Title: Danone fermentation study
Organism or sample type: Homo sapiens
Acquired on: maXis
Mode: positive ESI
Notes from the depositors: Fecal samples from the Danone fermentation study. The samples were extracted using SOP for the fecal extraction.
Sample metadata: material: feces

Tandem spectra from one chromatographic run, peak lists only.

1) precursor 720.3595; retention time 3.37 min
# +++ [> 20 %]
472.209; 720.364; 181.051; 473.214; 182.055
# ++ [5–20 %]
350.062; 343.099; 209.112; 717.245; 409.223; 249.105; 199.060; 348.208; 474.201; 301.165; 427.202; 343.171; 597.280; 351.182; 441.165; 307.152; 454.188

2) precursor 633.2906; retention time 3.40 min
# +++ [> 20 %]
633.291; 508.205; 509.218; 345.146; 451.211; 510.205; 337.104
# ++ [5–20 %]
450.195; 345.173; 376.170; 465.237; 421.188; 612.376; 341.164; 511.214; 373.122; 139.077; 630.300; 203.083; 214.110; 267.159; 351.225

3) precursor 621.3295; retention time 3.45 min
# +++ [> 20 %]
618.257; 373.177; 619.257; 621.325; 466.226; 589.306
# ++ [5–20 %]
590.306; 497.251; 180.103; 464.224; 301.155; 343.162; 321.154; 358.157; 309.130; 346.121; 337.104; 375.187; 237.110; 409.101; 357.141; 203.075

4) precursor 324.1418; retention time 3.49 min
# +++ [> 20 %]
324.143; 305.158; 144.087; 254.176; 307.215; 287.168; 249.091; 251.740; 138.128; 83.083; 282.114; 145.084; 221.173; 141.097; 256.063; 281.124; 289.171; 144.154; 322.165; 125.086; 126.067; 126.090

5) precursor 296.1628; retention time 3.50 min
# +++ [> 20 %]
296.162; 124.075; 125.082
# ++ [5–20 %]
211.122; 126.090; 110.062; 164.071; 224.131; 136.075; 285.163; 83.089; 196.097; 271.143; 209.106; 239.151; 269.125; 133.064
# + [≤ 5 %]
210.117; 191.105; 270.130; 283.143; 279.143

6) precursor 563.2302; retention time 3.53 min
# +++ [> 20 %]
337.105; 249.110
# ++ [5–20 %]
338.111; 337.147; 339.114; 561.198; 335.181
# + [≤ 5 %]
250.112; 337.195; 560.329; 561.314; 343.169; 563.237; 365.089; 124.079; 301.157; 401.197; 284.114; 561.252; 545.195; 560.279; 250.087

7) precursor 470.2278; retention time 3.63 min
# +++ [> 20 %]
345.146; 470.226; 468.249; 346.161
# ++ [5–20 %]
261.108; 467.279; 468.202; 166.089; 315.144; 157.062; 347.230; 407.130; 225.075; 231.140; 337.161; 172.089; 207.061; 295.099; 451.263; 283.103; 170.084; 175.040

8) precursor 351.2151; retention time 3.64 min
# +++ [> 20 %]
351.214
# ++ [5–20 %]
349.197
# + [≤ 5 %]
333.207; 153.091; 211.133; 277.120; 259.209; 291.138; 197.113; 333.306; 333.172; 189.102; 220.098; 121.076; 231.110; 236.068; 313.172; 177.127; 289.145; 315.199; 193.124; 193.144

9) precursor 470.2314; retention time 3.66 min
# +++ [> 20 %]
345.146; 470.227
# ++ [5–20 %]
346.149; 317.150; 327.134; 180.100; 284.134
# + [≤ 5 %]
468.307; 299.144; 240.123; 213.101; 219.176; 185.109; 241.124; 124.075; 384.159; 427.122; 333.157; 289.184; 323.165; 255.147; 130.074

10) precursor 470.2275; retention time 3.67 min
# +++ [> 20 %]
345.145; 470.233; 346.144
# ++ [5–20 %]
467.259; 467.286; 468.279; 239.111; 166.052; 254.116; 186.085; 124.076; 328.136; 337.116; 390.267; 450.245; 214.141; 236.158
# + [≤ 5 %]
297.091; 120.085; 217.157; 261.106; 382.706

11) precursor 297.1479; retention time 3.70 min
# +++ [> 20 %]
297.146; 279.136; 209.116; 237.093; 211.073; 295.188; 223.073; 135.120
# ++ [5–20 %]
172.044; 125.060; 189.129; 194.071; 99.079; 205.103; 253.126; 273.697; 133.063; 181.120; 233.105; 277.177; 199.079; 295.237

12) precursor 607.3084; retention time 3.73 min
# +++ [> 20 %]
180.103; 303.171; 301.158; 317.150
# ++ [5–20 %]
605.300; 315.136; 337.110; 304.180; 127.039; 163.063; 482.229; 247.083; 181.106; 302.155; 145.051; 291.158; 124.082; 307.102; 365.141; 480.217; 271.144; 243.151

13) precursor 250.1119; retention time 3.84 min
# +++ [> 20 %]
182.050; 250.115
# ++ [5–20 %]
220.093; 194.052; 206.089; 179.172; 233.090; 181.132
# + [≤ 5 %]
155.071; 117.065; 147.115; 166.021; 192.104; 240.153; 123.084; 209.108; 91.057; 105.067; 154.146; 175.062; 180.143; 182.157

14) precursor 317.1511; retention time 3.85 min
# +++ [> 20 %]
149.059
# ++ [5–20 %]
150.062; 229.136; 257.132; 105.034; 289.157; 317.147; 256.138; 271.143
# + [≤ 5 %]
213.104; 299.145; 290.159; 255.150; 214.113; 174.090; 202.120; 315.152; 192.100; 258.129; 97.102; 199.090; 315.125

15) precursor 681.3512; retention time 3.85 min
# +++ [> 20 %]
365.135; 337.105; 366.142
# ++ [5–20 %]
192.103; 343.167; 301.153; 291.170; 338.110; 331.160; 389.174; 395.158; 317.194; 681.346; 391.181; 429.165
# + [≤ 5 %]
367.172; 208.105; 299.137; 266.099; 490.326; 435.242; 467.241

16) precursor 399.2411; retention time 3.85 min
# +++ [> 20 %]
141.101; 397.219; 397.310; 149.057; 187.153; 272.121; 231.168; 191.153; 363.244; 144.084; 201.129; 240.132; 127.077; 215.022; 166.092; 326.197; 167.104; 174.108; 227.062; 125.061; 337.098; 119.086

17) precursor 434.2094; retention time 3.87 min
# +++ [> 20 %]
144.044; 434.208; 399.297; 417.304; 309.121; 291.170
# ++ [5–20 %]
166.086; 363.263; 291.114; 145.047; 273.161; 381.272; 414.339; 432.247; 211.147; 415.341; 432.325; 249.100; 400.293; 221.130; 382.285; 199.150

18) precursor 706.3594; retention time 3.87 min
# +++ [> 20 %]
458.207; 706.365; 365.141; 459.213
# ++ [5–20 %]
366.137; 460.234; 295.150; 288.155; 456.253; 247.120; 367.189; 471.161; 703.276; 287.133; 425.270; 704.332; 704.413; 293.125; 303.056; 703.326; 704.367; 703.355

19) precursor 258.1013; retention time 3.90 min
# +++ [> 20 %]
258.102; 163.075; 105.033; 164.080
# ++ [5–20 %]
106.037; 215.024; 197.013; 209.072; 179.003; 229.042; 238.105
# + [≤ 5 %]
240.132; 165.076; 117.089; 160.987; 88.038; 102.092; 229.080; 101.064; 150.917; 204.102; 163.036

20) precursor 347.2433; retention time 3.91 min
# +++ [> 20 %]
293.210; 311.221; 275.205; 294.215
# ++ [5–20 %]
121.099; 163.075; 173.116; 312.225; 257.183; 276.203; 329.681; 239.178; 265.216; 83.083; 121.077; 337.676; 93.071; 311.128; 329.159; 203.118; 220.208; 168.094

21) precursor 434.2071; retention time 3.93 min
# +++ [> 20 %]
144.044; 434.209; 309.126; 291.169; 311.140; 432.241; 228.123; 148.077; 166.087; 401.217; 231.118
# ++ [5–20 %]
145.046; 130.066; 291.109; 164.072; 301.151; 124.075; 227.125; 397.256; 211.145; 147.027; 245.139

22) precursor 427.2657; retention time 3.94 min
# +++ [> 20 %]
427.266
# ++ [5–20 %]
117.091; 425.292; 407.179; 384.212; 425.221; 424.260; 249.092; 99.080; 233.178; 175.131; 123.117; 371.252; 311.060; 408.240; 407.298; 252.185; 317.246; 343.076; 376.675; 409.241; 86.100

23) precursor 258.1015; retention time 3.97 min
# +++ [> 20 %]
258.103; 215.024; 197.014; 163.075; 164.078
# ++ [5–20 %]
105.035; 197.084; 206.088; 179.004; 160.994; 209.068
# + [≤ 5 %]
173.049; 117.092; 216.029; 225.149; 198.017; 240.131; 118.095; 123.045; 241.135; 239.127; 133.057

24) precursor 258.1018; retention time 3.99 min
# +++ [> 20 %]
258.102; 163.076; 105.034; 197.083; 215.020; 164.077; 240.129
# ++ [5–20 %]
197.017; 206.088; 106.041; 197.171; 229.100; 157.035; 117.091; 178.996; 95.082; 141.093; 158.079; 223.145; 145.063; 113.955; 115.012

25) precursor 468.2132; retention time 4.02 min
# +++ [> 20 %]
468.211; 408.188; 261.109
# ++ [5–20 %]
387.208; 299.136; 140.068; 409.199; 343.130; 233.075; 304.157; 283.110; 350.221; 288.144; 173.118; 281.116; 239.121; 211.087; 466.310; 255.115; 369.195; 390.182; 332.183

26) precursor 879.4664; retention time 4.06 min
# +++ [> 20 %]
879.468; 631.310
# ++ [5–20 %]
632.316; 508.242; 507.234; 434.207; 343.164; 506.236; 448.224; 375.194; 633.311
# + [≤ 5 %]
877.463; 509.244; 143.067; 390.217; 877.359; 634.317; 160.064; 757.408; 282.151; 551.301; 629.293

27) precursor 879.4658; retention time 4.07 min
# +++ [> 20 %]
879.466; 631.312; 632.315; 507.238
# ++ [5–20 %]
508.246; 434.207; 448.223; 506.229; 509.253
# + [≤ 5 %]
877.431; 449.226; 463.254; 390.216; 249.150; 391.211; 446.214; 137.063; 755.379; 369.193; 437.213; 435.201; 633.315

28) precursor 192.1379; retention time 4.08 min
# +++ [> 20 %]
192.135
# ++ [5–20 %]
119.051; 155.068; 175.059; 151.070; 163.018; 183.039; 185.085; 133.101; 147.036; 167.035; 163.110; 164.154; 174.119; 147.113; 81.068
# + [≤ 5 %]
171.032

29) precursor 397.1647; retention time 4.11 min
# +++ [> 20 %]
397.167; 245.117; 175.039; 395.269; 395.237
# ++ [5–20 %]
124.077; 246.122; 147.041; 327.087; 119.088; 229.132; 143.108; 177.048; 309.077; 222.143; 237.164; 149.064; 200.107; 252.168; 217.129; 336.129; 314.713

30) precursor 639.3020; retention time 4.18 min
# +++ [> 20 %]
639.299; 301.156; 431.177; 429.164
# ++ [5–20 %]
516.232; 430.168; 329.147; 517.236; 257.124; 432.182; 365.140; 303.135; 323.182; 209.128; 337.101; 273.163; 371.161; 303.170; 637.376; 636.314; 289.160; 637.285

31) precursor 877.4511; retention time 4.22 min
# +++ [> 20 %]
877.450; 629.297; 630.304
# ++ [5–20 %]
631.309; 511.271; 570.287; 585.306; 462.209; 512.277; 754.387; 569.281; 556.269; 753.376; 587.284; 497.258; 498.267
# + [≤ 5 %]
437.230; 464.217; 513.283; 588.279; 406.207; 493.277

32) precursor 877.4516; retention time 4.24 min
# +++ [> 20 %]
877.450; 629.297; 630.300
# ++ [5–20 %]
570.279; 511.266; 753.370; 631.303
# + [≤ 5 %]
585.303; 498.254; 513.281; 497.252; 437.235; 875.413; 800.400; 512.270; 629.205; 630.218; 680.349; 271.144; 343.163; 560.294; 548.282

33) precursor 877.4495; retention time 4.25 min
# +++ [> 20 %]
877.450; 629.300
# ++ [5–20 %]
630.302; 570.287; 511.276
# + [≤ 5 %]
631.299; 585.308; 754.390; 753.373; 512.274; 589.288; 571.288; 513.283; 586.272; 558.281; 629.221; 463.199; 680.340; 393.184; 405.186; 413.245; 289.156

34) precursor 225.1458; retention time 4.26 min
# +++ [> 20 %]
225.146
# ++ [5–20 %]
85.067; 184.096; 202.104; 78.897; 111.079; 193.048; 203.113; 163.073; 195.110; 113.023; 143.053; 160.142; 188.151; 170.098; 191.104; 167.109; 152.055; 125.098; 189.040; 137.092; 171.119

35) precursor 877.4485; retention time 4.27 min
# +++ [> 20 %]
877.449; 629.298; 630.298
# ++ [5–20 %]
511.272; 631.305; 585.306; 589.310; 453.269; 437.238; 570.277; 462.206; 289.155; 498.266; 448.225
# + [≤ 5 %]
753.367; 497.259; 343.167; 301.152; 680.340; 512.269; 754.393; 419.214

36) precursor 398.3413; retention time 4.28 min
# +++ [> 20 %]
398.342
# + [≤ 5 %]
396.204; 290.154; 99.045; 381.264; 125.096; 285.151; 197.782; 361.208; 379.225; 363.234; 221.130; 202.141; 368.698; 123.079; 229.125; 345.204; 387.081; 135.084; 189.092; 212.102; 223.160

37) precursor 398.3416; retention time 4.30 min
# +++ [> 20 %]
398.342
# + [≤ 5 %]
290.154; 289.168; 396.182; 396.265; 107.085; 229.130; 263.071; 379.268; 254.131; 361.239; 228.102; 229.067; 319.212; 183.118; 230.093; 338.660; 107.048; 245.128; 350.131; 352.125; 379.241

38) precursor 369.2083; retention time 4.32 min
# +++ [> 20 %]
367.211; 367.136; 367.096; 229.132; 299.011; 327.680; 328.197; 288.691; 226.089; 280.080; 212.137; 175.015; 287.114; 128.109; 273.112; 303.193; 307.117; 351.172; 233.068; 287.226; 361.666
# ++ [5–20 %]
142.081

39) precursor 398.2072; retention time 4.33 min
# +++ [> 20 %]
398.205
# ++ [5–20 %]
310.151; 260.162; 260.123; 289.149; 229.127; 339.229; 396.245; 276.158; 153.098; 307.250; 323.702; 105.035; 122.894; 175.104; 199.158; 332.199; 345.240; 363.076; 354.192; 130.083; 193.084

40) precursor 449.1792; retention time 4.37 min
# +++ [> 20 %]
449.174
# ++ [5–20 %]
447.268; 137.043; 125.102; 447.189; 152.057; 209.129; 323.202; 123.117; 245.137; 105.073; 415.316; 446.296; 447.236; 339.208; 431.257; 403.171; 229.209; 339.234; 359.261; 357.241; 183.114

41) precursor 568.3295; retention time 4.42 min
# +++ [> 20 %]
568.326
# ++ [5–20 %]
566.380; 565.373; 566.311; 236.094
# + [≤ 5 %]
551.344; 337.116; 291.191; 416.269; 211.136; 156.098; 550.323; 155.092; 311.110; 505.185; 439.251; 557.214; 261.204; 525.317; 539.337; 243.104; 365.930

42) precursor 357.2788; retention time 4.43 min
# +++ [> 20 %]
357.277; 163.075; 355.285; 161.132; 147.118
# ++ [5–20 %]
355.118; 149.136; 86.107; 296.232; 303.191; 320.225; 275.202; 96.093; 175.146; 233.192; 339.210; 107.052; 193.036; 95.091; 133.103; 180.098; 130.105

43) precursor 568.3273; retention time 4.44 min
# +++ [> 20 %]
568.327; 565.370
# ++ [5–20 %]
566.373; 236.096; 257.022; 365.143; 235.128; 566.329; 565.264; 255.125; 283.215; 138.090; 342.076; 82.034; 297.958; 321.075; 376.184; 506.312; 290.178; 408.223; 442.289; 527.345

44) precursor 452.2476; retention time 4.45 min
# +++ [> 20 %]
452.242; 331.226; 450.298; 449.285; 193.125; 450.242; 151.120; 332.238; 219.137; 257.164
# ++ [5–20 %]
217.123; 450.197; 245.074; 245.150; 207.135; 191.116; 229.197; 173.133; 397.272; 435.224; 377.115; 419.703

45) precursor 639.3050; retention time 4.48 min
# +++ [> 20 %]
639.301; 301.153; 429.162; 516.242; 431.188; 619.380
# ++ [5–20 %]
636.392; 637.385; 302.154; 430.165; 229.135; 303.128; 396.176; 637.286; 328.141; 613.274; 401.174; 432.182; 331.185; 637.345; 517.022; 637.179

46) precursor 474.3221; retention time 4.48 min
# +++ [> 20 %]
474.315
# ++ [5–20 %]
133.100; 233.082; 145.102; 147.116; 456.305; 471.297; 327.096; 171.115; 359.274; 433.435; 149.131; 234.137; 174.097; 274.090; 304.172; 431.706; 439.275; 143.082; 389.281; 455.349; 151.107

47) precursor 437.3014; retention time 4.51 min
# +++ [> 20 %]
437.301; 435.272; 276.192; 339.224
# ++ [5–20 %]
420.289; 127.043; 281.139; 204.176; 319.190; 167.102; 223.054; 229.145; 221.156; 303.168; 301.160; 330.699; 181.106; 136.115; 139.049; 251.028; 321.200; 322.219

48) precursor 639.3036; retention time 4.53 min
# +++ [> 20 %]
639.306; 301.156; 429.164; 431.182
# ++ [5–20 %]
516.232; 329.149; 275.139; 328.146; 209.130; 302.159; 273.165; 637.294; 637.336; 401.174; 517.247; 303.131; 430.176
# + [≤ 5 %]
228.123; 337.104; 303.171; 413.171; 432.181

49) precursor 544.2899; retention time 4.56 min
# +++ [> 20 %]
544.287; 286.068; 337.104; 117.091; 452.243; 210.222
# ++ [5–20 %]
233.181; 175.132; 453.251; 541.348; 225.015; 243.034; 542.385; 541.294; 338.108; 542.300; 255.152; 144.082; 227.164; 286.024; 213.111; 303.168

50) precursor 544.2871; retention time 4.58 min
# +++ [> 20 %]
337.107; 117.091; 286.066; 544.281; 175.136; 541.399; 210.219; 109.099; 526.274; 542.288; 542.391
# ++ [5–20 %]
388.286; 255.147; 398.214; 529.287; 498.495; 528.363; 239.165; 507.515; 542.342; 233.178; 277.226

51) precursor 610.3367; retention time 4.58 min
# +++ [> 20 %]
610.339; 337.105
# ++ [5–20 %]
607.382; 301.153; 549.230; 295.167; 592.322; 139.082; 227.145; 182.093; 365.142; 309.148; 578.766; 299.141; 349.197; 83.978; 405.215; 391.237; 238.115; 293.176; 310.169; 110.033

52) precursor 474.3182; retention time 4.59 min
# +++ [> 20 %]
474.325
# ++ [5–20 %]
472.290; 283.148; 167.106; 85.064; 409.269; 149.096; 95.090; 291.120; 299.197; 439.305; 265.194; 99.045; 233.173; 201.162; 440.282; 170.108; 193.162; 211.135; 124.911; 127.038; 283.175

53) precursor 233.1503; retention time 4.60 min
# +++ [> 20 %]
233.152; 105.029
# ++ [5–20 %]
123.118; 85.063; 172.033; 159.116; 133.099; 135.048; 176.103; 209.060; 151.078; 161.076; 226.082; 121.067; 187.058; 214.037; 106.035; 189.076; 182.090; 220.059

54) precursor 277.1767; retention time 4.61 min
# +++ [> 20 %]
277.175
# ++ [5–20 %]
93.073; 95.083; 215.061; 146.117; 161.064; 257.125
# + [≤ 5 %]
83.085; 275.164; 173.132; 275.287; 185.078; 143.078; 187.123; 232.146; 229.992; 107.085; 237.081; 130.066; 225.125; 259.133; 233.158

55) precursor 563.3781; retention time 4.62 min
# +++ [> 20 %]
563.372
# ++ [5–20 %]
561.339; 227.130; 530.305
# + [≤ 5 %]
546.334; 488.267; 291.210; 338.109; 547.347; 368.229; 167.114; 337.100; 243.109; 560.293; 140.064; 267.130; 561.194; 166.102; 361.201; 414.305; 145.099; 429.315

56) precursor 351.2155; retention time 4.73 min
# +++ [> 20 %]
351.212
# ++ [5–20 %]
349.259; 81.069; 349.230; 349.180; 333.212; 223.069; 343.722; 260.210; 278.220; 250.236; 316.661; 331.279; 151.038; 237.150; 287.198; 191.107; 314.171
# + [≤ 5 %]
227.236; 296.191; 194.028; 335.188

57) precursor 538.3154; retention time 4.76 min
# +++ [> 20 %]
538.316; 535.399
# ++ [5–20 %]
536.349; 535.329; 536.294; 337.109; 274.139; 501.324; 441.335; 375.311; 528.295; 475.323; 506.312; 439.314; 521.326; 163.075; 244.181; 490.300; 502.341; 506.285; 201.161; 271.113

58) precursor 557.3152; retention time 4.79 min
# +++ [> 20 %]
557.314; 169.049; 170.057
# ++ [5–20 %]
555.298; 543.310; 541.328; 459.148; 229.146; 348.232; 127.081; 133.098; 209.134; 265.170; 97.105; 555.353; 183.119; 555.243; 523.322; 121.102; 213.173; 293.210; 554.331

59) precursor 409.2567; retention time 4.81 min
# +++ [> 20 %]
409.257
# ++ [5–20 %]
392.286; 407.280; 195.121
# + [≤ 5 %]
121.103; 125.107; 391.282; 407.206; 232.121; 233.293; 344.165; 99.047; 383.192; 384.187; 221.109; 406.055; 259.229; 329.673; 336.236; 355.270; 373.278; 137.046

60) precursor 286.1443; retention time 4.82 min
# +++ [> 20 %]
201.053; 286.148; 135.043
# ++ [5–20 %]
143.049; 267.189; 167.105; 253.148; 171.042; 112.074; 224.080; 173.062; 136.102; 117.059; 200.169; 226.121; 251.196; 111.085; 202.052; 261.139; 151.100; 165.092; 201.942

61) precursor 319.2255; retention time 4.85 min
# +++ [> 20 %]
319.222
# ++ [5–20 %]
151.063; 281.147; 140.121; 221.080; 317.211; 138.139; 185.141; 244.113; 149.067; 111.084; 219.055; 249.185; 263.247; 197.157; 127.108; 136.078; 149.097; 213.166; 215.024; 108.090; 109.105

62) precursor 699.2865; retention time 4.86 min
# +++ [> 20 %]
699.285; 503.240
# ++ [5–20 %]
562.263; 697.355; 563.269; 697.301; 444.220; 682.322; 137.029; 199.096; 163.075; 504.248; 635.273; 580.326; 696.471; 563.207; 684.376
# + [≤ 5 %]
564.266; 656.488; 411.292; 577.285; 382.262

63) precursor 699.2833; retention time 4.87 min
# +++ [> 20 %]
699.284; 503.244; 563.258; 562.263
# ++ [5–20 %]
504.252; 697.367; 697.316; 411.237; 564.268; 505.251; 696.305; 697.486; 444.230; 696.466; 429.227
# + [≤ 5 %]
234.117; 401.178; 430.218; 164.061; 295.124; 385.204; 479.345
